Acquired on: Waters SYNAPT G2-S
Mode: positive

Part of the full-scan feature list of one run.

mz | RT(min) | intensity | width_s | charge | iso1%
144.982 | 1.74 | 1.4e2 | 5 | - | -
318.791 | 1.74 | 1.4e2 | 13 | - | -
392.813 | 1.74 | 1.2e2 | 24 | - | -
200.143 | 1.74 | 1.2e2 | 28 | - | -
163.039 | 1.74 | 1.1e2 | 9 | - | -
293.845 | 1.74 | 7.1e1 | 11 | - | -
138.971 | 1.76 | 2.7e2 | 11 | - | -
192.939 | 1.76 | 2.3e2 | 17 | - | -
150.915 | 1.76 | 1.9e2 | 7 | - | -
141.934 | 1.76 | 1.7e2 | 7 | - | -
363.785 | 1.77 | 1.3e2 | 8 | - | -
194.931 | 1.77 | 1.2e2 | 6 | - | -
189.934 | 1.77 | 1.2e2 | 4 | - | -
152.903 | 1.77 | 1.0e2 | 11 | - | -
317.048 | 1.77 | 9.2e1 | 11 | - | -
256.852 | 1.77 | 7.2e1 | 9 | - | -
184.884 | 1.79 | 3.4e2 | 8 | - | -
219.934 | 1.79 | 2.0e2 | 11 | - | -
98.973 | 1.79 | 1.9e2 | 8 | - | -
347.816 | 1.79 | 1.9e2 | 23 | - | -
242.883 | 1.79 | 1.7e2 | 28 | - | -
208.942 | 1.79 | 9.6e1 | 9 | - | -
360.845 | 1.79 | 8.0e1 | 7 | - | -
230.889 | 1.82 | 5.5e2 | 30 | - | -
194.117 | 1.82 | 3.8e2 | 17 | - | -
189.938 | 1.82 | 1.9e2 | 13 | - | -
150.913 | 1.82 | 1.6e2 | 8 | - | -
127.955 | 1.82 | 1.4e2 | 5 | - | -
140.988 | 1.82 | 9.5e1 | 8 | - | -
102.953 | 1.82 | 7.4e1 | 8 | - | -
191.940 | 1.83 | 6.3e2 | 19 | - | -
183.111 | 1.83 | 2.5e2 | 14 | - | -
99.970 | 1.83 | 2.4e2 | 20 | - | -
193.907 | 1.83 | 2.4e2 | 6 | - | -
149.022 | 1.83 | 2.0e2 | 11 | - | -
328.877 | 1.83 | 1.5e2 | 18 | - | -
115.978 | 1.83 | 1.2e2 | 10 | - | -
139.962 | 1.85 | 3.5e2 | 5 | - | -
258.883 | 1.85 | 1.8e2 | 11 | - | -
185.892 | 1.85 | 1.7e2 | 4 | - | -
